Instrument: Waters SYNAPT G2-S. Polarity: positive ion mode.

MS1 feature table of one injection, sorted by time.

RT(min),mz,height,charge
4.72,790.044,1.6e3,-
4.72,212.102,1.3e3,-
4.72,141.066,9.7e2,-
4.72,444.160,9.7e2,1
4.72,683.009,8.0e2,2
4.72,773.076,7.1e2,-
4.72,789.546,5.9e2,2
4.72,602.526,5.1e2,-
4.72,213.122,5.0e2,-
4.72,245.148,4.7e2,-
4.72,378.045,4.0e2,-
4.74,727.538,9.3e2,1
4.74,213.098,8.8e2,-
4.74,273.005,8.2e2,-
4.74,808.025,7.6e2,1
4.74,746.515,7.2e2,1
4.74,601.525,6.7e2,2
4.74,166.072,6.5e2,-
4.74,293.062,6.3e2,-
4.74,665.028,5.9e2,-
4.74,293.079,5.6e2,-
4.74,124.087,4.8e2,-
4.74,290.989,4.2e2,-
4.76,726.539,1.0e3,-
4.76,751.092,7.8e2,-
4.76,503.060,6.1e2,-
4.76,189.018,5.5e2,-
4.76,228.145,5.1e2,-
4.76,666.032,4.7e2,-
4.76,168.043,4.6e2,-
4.76,753.086,4.3e2,-
4.78,626.077,1.9e3,-
4.78,628.073,8.2e2,-
4.78,124.024,6.2e2,-
4.78,139.050,5.3e2,-
4.78,330.057,5.2e2,-
4.78,163.967,4.4e2,-
4.79,813.025,7.0e2,-
4.79,686.014,6.2e2,-
4.79,198.087,4.9e2,-
4.79,560.994,4.8e2,-
4.81,523.046,2.1e3,-
4.81,273.017,2.1e3,-
4.81,348.929,1.4e3,-
4.81,325.050,8.1e2,-
4.81,211.068,5.7e2,-
4.83,321.114,1.9e3,-
4.83,196.105,7.6e2,-
4.84,502.060,1.7e3,-
4.84,841.979,1.6e3,-
4.84,677.974,1.5e3,-
4.84,160.034,1.5e3,-
4.84,513.970,1.3e3,-
4.84,324.041,1.2e3,-
4.84,218.087,1.1e3,-
4.84,748.070,6.9e2,-
4.84,246.094,6.8e2,-
4.84,226.045,6.0e2,-
4.84,203.052,4.0e2,-
4.87,810.000,1.3e3,1
4.87,570.048,9.0e2,-
4.87,821.022,6.6e2,-
4.87,652.054,6.1e2,-
4.87,734.047,5.6e2,-
4.89,450.169,1.6e3,-
4.89,428.187,1.5e3,1
4.89,793.507,1.1e3,-
4.89,256.065,8.3e2,-
4.89,734.058,3.9e2,-
4.89,575.017,3.9e2,-
4.91,472.149,5.9e2,-
4.91,801.484,3.9e2,-
4.92,761.514,1.4e3,-
4.92,803.012,1.1e3,-
4.92,720.010,9.5e2,-
4.92,605.034,4.9e2,-
4.92,818.962,4.4e2,-
4.92,773.496,3.9e2,-
4.94,718.979,6.5e2,-
4.94,195.024,5.3e2,-
4.94,769.040,4.8e2,-
4.96,813.993,9.7e2,-
4.96,185.029,8.7e2,-
4.96,595.040,7.0e2,-
4.96,800.977,6.6e2,-
4.96,810.503,5.8e2,-
4.96,508.988,5.7e2,-
4.96,760.478,5.1e2,-
4.96,349.034,4.6e2,-
4.96,830.016,4.2e2,-
4.96,636.967,4.2e2,-
4.98,584.026,1.6e3,-
4.98,502.023,1.5e3,-
4.98,830.032,1.4e3,-
4.98,666.028,1.4e3,-
4.98,602.037,1.2e3,-
4.98,344.983,1.1e3,-
4.98,366.974,1.0e3,-
4.98,772.992,1.0e3,-
4.98,195.995,1.0e3,-
4.98,731.992,8.0e2,2
4.98,739.018,7.7e2,-
4.98,688.008,6.6e2,-
4.98,690.989,6.2e2,-
4.98,754.998,5.5e2,-
4.98,770.014,5.4e2,-
4.99,292.958,1.9e3,-
4.99,192.024,1.7e3,-
4.99,748.030,1.5e3,-
4.99,338.018,1.5e3,-
4.99,277.998,1.4e3,-
4.99,174.013,1.4e3,-
4.99,356.029,1.2e3,-
4.99,520.034,1.2e3,-
4.99,606.010,9.7e2,-
4.99,456.963,9.6e2,-
4.99,524.005,9.1e2,-
4.99,629.047,8.1e2,-
4.99,591.005,7.7e2,-
4.99,672.997,7.2e2,-
4.99,779.027,6.6e2,-
4.99,840.017,6.1e2,-
4.99,837.004,5.7e2,-
4.99,383.042,5.6e2,-
4.99,643.061,5.6e2,-
4.99,764.010,5.1e2,-
4.99,649.989,4.9e2,-
4.99,755.030,4.4e2,-
4.99,301.037,4.3e2,-
5.01,538.966,1.8e3,-
5.01,120.966,1.5e3,-
5.01,233.062,9.4e2,-
5.01,248.148,8.5e2,-
5.01,329.006,8.5e2,-
5.01,657.018,5.7e2,-
5.01,590.992,5.6e2,-
5.01,669.039,5.4e2,-
5.01,711.055,5.4e2,-
5.01,697.024,4.8e2,-
5.01,567.007,4.7e2,-
5.01,755.017,4.3e2,-
5.03,242.050,9.6e2,-
5.03,493.011,9.2e2,-
5.03,505.038,8.1e2,-
5.03,239.001,7.4e2,-
5.03,374.961,7.1e2,-
5.03,837.020,6.6e2,-
5.03,675.043,6.1e2,-
5.03,751.045,6.0e2,-
5.03,833.044,5.9e2,-
5.03,813.009,5.1e2,-
5.03,814.043,5.1e2,-
5.03,533.021,4.6e2,-
5.03,397.056,4.5e2,-
5.03,732.043,4.4e2,-
5.03,547.044,4.0e2,-
5.03,793.047,3.9e2,-
5.04,341.028,1.6e3,-
5.04,587.036,1.1e3,-
5.04,486.034,1.0e3,-
5.04,247.091,9.0e2,-
5.04,650.038,8.8e2,-
5.04,505.034,8.5e2,-
5.04,150.998,7.4e2,-
5.04,262.980,7.0e2,-
5.04,247.003,6.4e2,-
5.04,218.051,5.8e2,-
5.04,345.014,5.4e2,-
5.04,546.056,5.1e2,-
5.04,300.945,4.5e2,-
5.04,299.013,4.2e2,-
5.04,448.997,4.0e2,-
5.06,404.031,1.5e3,1
5.06,141.066,1.2e3,-
5.06,262.076,1.2e3,-
5.06,333.018,1.1e3,-
5.06,190.045,9.3e2,-
5.06,433.142,9.2e2,-
5.06,240.095,8.4e2,-
5.06,171.013,8.0e2,-
5.06,181.007,8.0e2,-
5.06,134.018,7.9e2,-
5.06,269.073,7.4e2,-
5.06,568.032,7.3e2,-
5.06,311.036,5.3e2,-
5.06,144.927,5.1e2,-
5.06,201.025,4.7e2,-
5.06,238.066,4.3e2,-
5.06,351.075,4.2e2,-
5.08,411.160,2.3e3,1
5.08,233.050,1.9e3,-
5.08,251.136,1.6e3,1
5.08,259.026,1.2e3,-
5.08,158.018,6.0e2,-
5.08,206.040,5.8e2,-
5.08,511.038,5.7e2,-
5.08,369.103,5.6e2,-
5.08,267.111,5.0e2,-
5.08,276.090,4.6e2,-
5.08,451.016,4.6e2,-
5.08,217.068,4.5e2,-
5.08,568.040,4.5e2,-
5.10,293.062,1.5e3,-
5.10,398.023,1.0e3,1
5.10,325.137,8.9e2,-
5.10,337.088,8.3e2,-
5.10,263.135,7.8e2,-
5.10,248.097,6.8e2,-
5.10,373.048,5.4e2,-
5.10,266.100,5.4e2,-
5.10,216.083,5.1e2,-
5.10,348.992,4.2e2,-
5.11,204.134,2.0e3,-
5.11,187.045,1.5e3,-
5.11,307.146,1.3e3,-
5.11,144.047,1.2e3,-
5.11,221.002,9.5e2,-
5.11,226.116,8.9e2,-
5.11,192.998,7.1e2,-
5.11,347.119,6.7e2,-
5.11,315.102,6.1e2,-
5.11,365.045,4.8e2,-
5.11,199.021,4.2e2,-
5.11,329.119,3.9e2,-
5.14,373.272,2.1e3,1
5.14,671.079,6.2e2,-
5.14,223.055,5.2e2,-
5.14,337.251,5.1e2,-
5.14,307.137,4.8e2,-
5.16,216.032,6.5e2,-
5.16,609.299,6.3e2,-
5.16,378.983,6.3e2,-
5.16,262.037,5.1e2,-
5.18,303.190,1.8e3,1
5.19,157.060,9.9e2,-
5.19,343.064,8.0e2,-
5.19,181.037,7.9e2,-
5.19,186.087,6.4e2,-
5.21,331.076,5.9e2,-
5.21,132.102,5.6e2,-
5.23,293.120,1.7e3,1
5.23,111.055,6.7e2,-
5.23,203.019,6.0e2,-
5.23,166.097,5.8e2,-
5.24,285.155,1.5e3,1
5.24,333.140,4.5e2,-
5.26,252.063,1.2e3,-
5.26,312.159,7.0e2,-
5.26,254.110,5.5e2,-
5.26,245.149,5.0e2,-
5.28,309.095,1.1e3,1
5.28,261.122,9.3e2,-
5.28,146.081,8.0e2,-
5.28,100.076,7.4e2,-
5.28,284.330,6.7e2,-
5.28,146.117,6.1e2,-
5.28,269.111,5.9e2,-
5.30,272.142,1.3e3,-
5.30,240.122,1.2e3,-
5.30,174.123,5.7e2,-
5.30,264.997,5.3e2,-
5.30,187.107,5.2e2,-
5.30,306.048,4.2e2,-
5.31,130.050,1.5e3,-
5.31,255.133,1.2e3,1
5.31,249.024,9.6e2,-
5.31,194.042,8.5e2,-
5.31,280.165,6.9e2,-
5.31,705.378,5.3e2,-
5.31,227.042,4.5e2,-
5.33,221.128,9.6e2,-
5.33,239.138,5.6e2,-
5.33,294.180,4.7e2,-
5.33,279.093,4.2e2,-
5.35,242.101,5.1e2,-
5.35,134.096,4.3e2,-
5.36,240.053,2.1e3,-
5.36,222.042,4.8e2,-
5.36,270.065,4.7e2,-
5.36,158.117,4.3e2,-
5.36,514.533,3.9e2,1
5.38,304.164,1.5e3,1
5.38,204.032,4.5e2,-
5.41,110.071,1.9e3,-
5.41,152.082,1.5e3,-
5.41,238.074,1.4e3,1
5.41,156.077,1.4e3,-
5.41,161.110,6.1e2,-
5.41,192.068,5.6e2,-
5.41,180.076,5.3e2,-
5.41,290.123,4.6e2,-
5.41,323.038,4.2e2,-
5.43,101.071,2.1e3,-
5.43,153.040,1.2e3,-
5.43,279.169,7.8e2,-
5.43,209.128,7.1e2,-
5.43,334.336,4.5e2,-
5.43,240.268,4.2e2,-
5.44,326.087,5.5e2,-
5.44,203.018,4.9e2,-
5.44,124.024,4.8e2,-
5.46,361.365,7.7e2,-
5.46,174.087,4.3e2,-
5.46,347.069,4.2e2,-
5.46,143.033,4.1e2,-
5.48,194.102,1.8e3,-
5.48,413.123,1.0e3,-
5.48,155.081,8.1e2,-
5.48,148.096,7.3e2,-
5.48,216.085,6.2e2,-
5.48,282.179,5.8e2,-
5.48,102.055,5.3e2,-
5.48,214.118,5.0e2,-
5.48,298.091,4.7e2,-
5.48,303.111,4.4e2,-
5.48,126.022,4.4e2,-
5.48,254.069,4.2e2,-
5.50,190.118,1.1e3,-
5.50,334.175,6.2e2,-
5.50,104.071,6.0e2,-
5.50,269.124,5.2e2,-
5.50,290.149,4.8e2,1
5.50,200.103,4.4e2,-
5.51,382.049,8.0e2,-
5.51,127.050,5.5e2,-
5.51,204.068,5.1e2,-
5.51,262.126,5.0e2,-
5.51,252.158,5.0e2,-
5.51,413.998,4.0e2,-
5.51,114.055,4.0e2,-
5.53,285.155,2.3e3,1
5.53,184.036,2.1e3,1
5.53,185.091,1.2e3,-
5.53,200.010,1.2e3,-
5.53,256.069,8.6e2,-
5.53,159.029,6.6e2,-
5.53,195.111,5.0e2,-
5.53,307.099,4.9e2,-
5.53,144.045,4.2e2,-
5.55,223.107,1.9e3,-
5.55,240.095,1.9e3,-
5.55,283.139,1.6e3,1
5.55,346.054,1.1e3,-
5.55,196.096,4.5e2,-
5.55,267.132,4.5e2,-
5.55,245.149,4.5e2,-
5.55,242.114,4.4e2,-
5.55,148.098,4.1e2,-
5.56,319.135,1.0e3,-
5.56,203.139,7.5e2,-
5.56,224.111,5.3e2,-
5.56,180.032,4.3e2,-
5.58,281.098,3.9e2,-
5.58,192.032,3.9e2,-
5.60,311.036,7.9e2,-
5.60,335.109,7.2e2,-
5.60,229.128,6.4e2,1
5.62,113.023,1.4e3,-
5.62,293.121,1.0e3,-
5.62,309.095,1.0e3,-
5.62,253.128,5.8e2,-
5.62,166.097,5.4e2,-
5.63,447.090,2.1e3,1
5.63,184.094,4.0e2,-
5.65,271.059,5.6e2,-
5.68,261.122,1.3e3,-
5.68,136.048,9.1e2,-
5.68,115.050,4.2e2,-
5.68,134.081,4.1e2,-
5.70,276.162,4.0e2,-
5.73,343.062,6.2e2,-
5.73,382.108,5.6e2,-
5.73,134.097,5.3e2,-
5.73,239.139,4.2e2,-
5.75,306.047,7.4e2,-
5.75,212.034,4.3e2,-
5.75,112.050,4.2e2,-
5.76,143.033,6.4e2,-
5.76,170.032,4.7e2,-
5.78,325.087,1.3e3,-
5.80,326.086,8.5e2,-
5.80,269.121,6.2e2,-
5.82,265.153,6.7e2,-
5.82,323.218,4.8e2,-
5.82,269.125,4.6e2,-
5.82,196.056,4.2e2,-
5.83,592.294,8.6e2,1
5.85,114.066,1.0e3,-
5.85,346.054,1.0e3,-
5.85,323.216,1.0e3,-
5.87,263.145,2.2e3,-
5.87,154.134,6.8e2,-
5.87,525.282,6.3e2,1
5.87,115.051,4.2e2,-
5.88,133.073,5.0e2,-
5.92,335.099,8.7e2,-
5.92,198.123,5.6e2,-
5.92,281.098,4.9e2,-
5.92,264.157,4.8e2,-
5.95,284.330,7.7e2,-
